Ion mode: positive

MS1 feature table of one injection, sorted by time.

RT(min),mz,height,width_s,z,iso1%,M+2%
17.28,443.327,6.1e1,3,-,-,-
17.28,655.590,4.8e1,6,-,-,-
17.28,537.508,4.4e1,8,-,-,-
17.28,420.320,4.3e1,5,-,-,-
17.28,752.705,3.2e1,4,-,-,-
17.28,740.696,3.1e1,6,-,-,-
17.28,638.642,8.1e1,4,-,-,-
17.28,633.606,7.3e1,11,-,-,-
17.28,647.614,7.0e1,10,-,-,-
17.28,700.670,6.2e1,5,-,-,-
17.28,656.603,5.9e1,19,-,-,-
17.28,775.528,5.3e1,3,-,-,-
17.28,599.518,4.7e1,5,-,-,-
17.28,774.731,3.3e1,5,-,-,-
17.28,519.444,2.9e1,4,-,-,-
17.28,776.764,2.8e1,4,-,-,-
17.28,717.694,2.7e1,5,-,-,-
17.28,766.754,2.4e1,4,-,-,-
17.28,1021.639,2.2e1,3,-,-,-
17.29,564.554,8.9e1,5,-,-,-
17.29,635.620,7.6e1,24,-,-,-
17.29,637.630,7.1e1,5,-,-,-
17.29,562.528,6.6e1,32,-,-,-
17.29,600.536,5.4e1,5,-,-,-
17.29,355.277,5.1e1,7,-,-,-
17.29,442.298,5.0e1,4,-,-,-
17.29,653.670,3.6e1,5,-,-,-
17.29,749.703,3.1e1,7,-,-,-
17.29,547.506,3.1e1,3,-,-,-
17.29,528.538,2.8e1,4,-,-,-
17.29,511.506,2.5e1,5,-,-,-
17.30,630.586,9.0e1,5,-,-,-
17.30,621.612,8.3e1,16,-,-,-
17.30,129.988,5.5e1,19,-,-,-
17.30,589.537,4.2e1,6,-,-,-
17.30,492.447,2.1e1,6,-,-,-
17.31,596.604,8.9e1,6,-,-,-
17.31,399.313,5.8e1,4,-,-,-
17.31,732.696,5.1e1,6,-,-,-
17.31,597.619,3.8e1,4,-,-,-
17.31,585.512,3.5e1,11,-,-,-
17.31,619.437,2.7e1,4,-,-,-
17.31,743.682,2.4e1,5,-,-,-
17.31,197.976,2.2e1,15,-,-,-
17.32,631.576,6.7e1,3,-,-,-
17.32,691.679,5.8e1,4,-,-,-
17.32,627.565,4.9e1,9,-,-,-
17.32,566.888,3.1e1,9,-,-,-
17.32,496.483,2.8e1,3,-,-,-
17.32,673.889,2.0e1,3,-,-,-
17.33,652.662,8.3e1,7,-,-,-
17.33,672.631,7.0e1,9,-,-,-
17.33,548.512,5.9e1,22,-,-,-
17.33,567.556,5.9e1,3,-,-,-
17.33,536.511,5.8e1,8,-,-,-
17.33,362.926,4.8e1,7,-,-,-
17.33,699.633,4.1e1,4,-,-,-
17.33,455.307,3.5e1,5,-,-,-
17.33,761.713,2.5e1,3,-,-,-
17.33,102.089,2.3e1,7,-,-,-
17.34,704.695,5.5e1,3,-,-,-
17.34,641.577,4.6e1,9,-,-,-
17.34,525.514,3.6e1,8,-,-,-
17.34,508.488,3.5e1,3,-,-,-
17.34,304.979,3.3e1,6,-,-,-
17.34,530.458,2.8e1,4,-,-,-
17.34,509.478,2.7e1,6,-,-,-
17.34,649.634,7.7e1,6,-,-,-
17.34,688.665,7.4e1,14,-,-,-
17.34,702.684,6.3e1,8,-,-,-
17.34,710.668,4.5e1,7,-,-,-
17.34,744.712,4.2e1,4,1,61,-
17.34,546.500,4.1e1,11,-,-,-
17.34,542.563,3.2e1,6,-,-,-
17.34,545.468,3.2e1,3,-,-,-
17.34,523.494,2.7e1,4,-,-,-
17.34,482.474,2.5e1,3,-,-,-
17.34,569.466,2.3e1,3,-,-,-
17.34,507.451,2.0e1,3,-,-,-
17.35,624.639,8.2e1,9,-,-,-
17.35,638.653,7.4e1,11,-,-,-
17.35,419.321,5.7e1,4,-,-,-
17.35,614.566,5.1e1,3,-,-,-
17.35,671.618,5.0e1,30,-,-,-
17.35,724.686,4.9e1,7,-,-,-
17.35,603.556,4.8e1,6,-,-,-
17.35,730.699,4.3e1,6,-,-,-
17.35,687.659,4.0e1,3,-,-,-
17.35,728.701,3.9e1,9,-,-,-
17.35,561.506,3.6e1,8,-,-,-
17.35,521.475,2.7e1,7,-,-,-
17.35,865.620,2.0e1,3,-,-,-
17.36,700.659,5.2e1,3,-,-,-
17.36,714.664,4.9e1,7,-,-,-
17.36,760.700,3.0e1,3,-,-,-
17.36,498.504,2.8e1,4,-,-,-
17.36,939.612,2.6e1,5,-,-,-
17.36,605.918,2.5e1,5,-,-,-
17.36,790.785,2.3e1,4,-,-,-
17.36,544.486,2.2e1,8,-,-,-
